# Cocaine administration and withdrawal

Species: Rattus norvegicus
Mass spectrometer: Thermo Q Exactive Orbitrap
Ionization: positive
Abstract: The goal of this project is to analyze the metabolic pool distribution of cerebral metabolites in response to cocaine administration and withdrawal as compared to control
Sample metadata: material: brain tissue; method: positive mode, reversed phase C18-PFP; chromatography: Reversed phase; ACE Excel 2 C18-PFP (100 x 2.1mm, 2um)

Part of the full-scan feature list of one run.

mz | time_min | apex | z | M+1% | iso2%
337.8 | 2.57 | 2.2e5 | 1 | 28 | -
191.2 | 2.57 | 2.2e5 | - | - | -
360.0 | 2.57 | 1.8e5 | - | - | -
597.9 | 2.57 | 1.5e5 | 1 | 24 | -
169.2 | 2.57 | 8.2e6 | - | - | -
186.1 | 2.57 | 2.2e6 | - | - | -
536.2 | 2.57 | 1.5e5 | - | - | -
168.2 | 2.58 | 1.2e6 | - | - | -
352.8 | 2.58 | 8.4e5 | - | - | -
723.9 | 2.58 | 2.6e5 | - | - | -
574.0 | 2.58 | 2.3e5 | 1 | 51 | -
374.9 | 2.58 | 1.6e5 | 1 | 30 | -
597.0 | 2.58 | 1.6e5 | - | - | -
573.2 | 2.58 | 1.5e5 | - | - | -
535.8 | 2.58 | 1.5e5 | 1 | 29 | -
185.1 | 2.59 | 8.0e6 | - | - | -
368.9 | 2.59 | 2.6e6 | 1 | 20 | 4
201.9 | 2.59 | 1.3e6 | 1 | 9 | -
368.1 | 2.59 | 6.9e5 | - | - | -
390.9 | 2.59 | 2.5e5 | 1 | 23 | 17
385.5 | 2.59 | 2.0e5 | - | - | -
596.2 | 2.59 | 1.9e5 | - | - | -
207.2 | 2.59 | 1.8e5 | - | - | -
190.1 | 2.60 | 9.7e5 | - | - | -
261.2 | 2.60 | 3.8e5 | 1 | 15 | -
201.3 | 2.60 | 2.1e5 | - | - | -
606.1 | 2.60 | 1.9e5 | - | - | -
607.0 | 2.60 | 1.7e5 | - | - | -
150.2 | 2.60 | 2.3e5 | - | - | -
531.6 | 2.61 | 1.9e5 | - | - | -
711.3 | 2.62 | 2.3e5 | - | - | -
399.0 | 2.62 | 1.5e5 | - | - | -
194.1 | 2.63 | 3.1e5 | - | - | -
401.1 | 2.64 | 2.4e5 | - | - | -
415.8 | 2.64 | 6.0e5 | 1 | 16 | -
566.9 | 2.64 | 1.6e5 | 1 | 38 | 23
401.8 | 2.65 | 1.2e6 | 1 | 25 | -
357.1 | 2.65 | 6.2e5 | 1 | 17 | -
852.6 | 2.66 | 3.3e5 | - | - | -
400.0 | 2.66 | 1.9e5 | - | - | -
569.1 | 2.66 | 1.3e6 | 1 | 13 | 4
356.5 | 2.66 | 6.6e5 | - | - | -
534.0 | 2.66 | 5.2e5 | - | - | -
344.2 | 2.66 | 4.6e5 | 1 | 19 | 8
427.0 | 2.66 | 3.2e5 | - | - | -
725.2 | 2.66 | 2.6e5 | 1 | 12 | -
580.3 | 2.66 | 1.8e5 | 1 | 25 | -
235.2 | 2.68 | 1.2e6 | 1 | 18 | -
671.0 | 2.68 | 1.5e5 | 1 | 35 | -
784.5 | 2.68 | 1.8e5 | - | - | -
751.6 | 2.70 | 1.6e5 | 1 | 18 | -
564.0 | 2.71 | 3.5e5 | 1 | 12 | -
251.1 | 2.71 | 1.9e5 | 1 | 18 | -
267.8 | 2.71 | 1.6e5 | 1 | 21 | 12
362.0 | 2.73 | 3.8e6 | 1 | 18 | -
364.0 | 2.73 | 1.4e6 | 1 | 15 | 5
200.1 | 2.74 | 4.0e7 | 1 | 10 | -
202.1 | 2.74 | 1.2e7 | 1 | 10 | 1
398.7 | 2.74 | 1.2e6 | 1 | 24 | -
400.7 | 2.74 | 7.0e5 | 1 | 21 | 21
154.2 | 2.74 | 2.3e5 | - | - | -
931.4 | 2.74 | 1.7e5 | 1 | 32 | -
874.8 | 2.75 | 6.8e5 | 1 | 81 | 12
699.0 | 2.75 | 2.8e5 | - | - | -
656.6 | 2.77 | 3.1e6 | - | - | -
525.5 | 2.77 | 1.3e6 | - | - | -
670.4 | 2.77 | 1.5e5 | - | - | -
96.0 | 2.77 | 2.4e5 | - | - | -
502.9 | 2.77 | 1.7e5 | - | - | -
166.1 | 2.78 | 1.8e5 | - | - | -
539.1 | 2.79 | 4.3e5 | 1 | 26 | 7
245.2 | 2.79 | 2.1e5 | 1 | 20 | 11
550.3 | 2.80 | 5.0e5 | - | - | -
824.4 | 2.80 | 1.5e5 | - | - | -
986.0 | 2.81 | 3.1e5 | 1 | 29 | 8
493.6 | 2.81 | 1.7e5 | - | - | -
740.0 | 2.82 | 1.1e6 | 1 | 10 | 5
592.2 | 2.82 | 7.5e5 | 1 | 8 | -
970.3 | 2.83 | 9.2e5 | - | - | -
808.8 | 2.83 | 5.8e5 | - | - | -
388.2 | 2.83 | 4.2e5 | 1 | 19 | -
509.9 | 2.85 | 3.3e5 | - | - | -
672.9 | 2.85 | 1.5e5 | - | - | -
510.1 | 2.85 | 3.2e5 | 1 | 11 | 6
679.2 | 2.86 | 1.5e5 | - | - | -
377.2 | 2.88 | 4.8e6 | 1 | 19 | 3
860.8 | 2.88 | 3.4e5 | 1 | 14 | -
574.1 | 2.88 | 2.7e5 | - | - | -
752.7 | 2.88 | 2.5e5 | 1 | 57 | -
751.9 | 2.88 | 1.6e5 | - | - | -
717.5 | 2.88 | 1.6e5 | - | - | -
859.9 | 2.88 | 1.5e5 | - | - | -
860.3 | 2.88 | 2.2e5 | 1 | 66 | -
790.1 | 2.90 | 2.6e5 | 1 | 11 | -
592.5 | 2.90 | 1.2e6 | - | - | -
789.4 | 2.90 | 5.3e5 | - | - | -
506.5 | 2.90 | 4.9e5 | - | - | -
793.1 | 2.90 | 4.3e5 | - | - | -
634.9 | 2.90 | 3.5e5 | - | - | -
474.2 | 2.90 | 2.3e5 | - | - | -
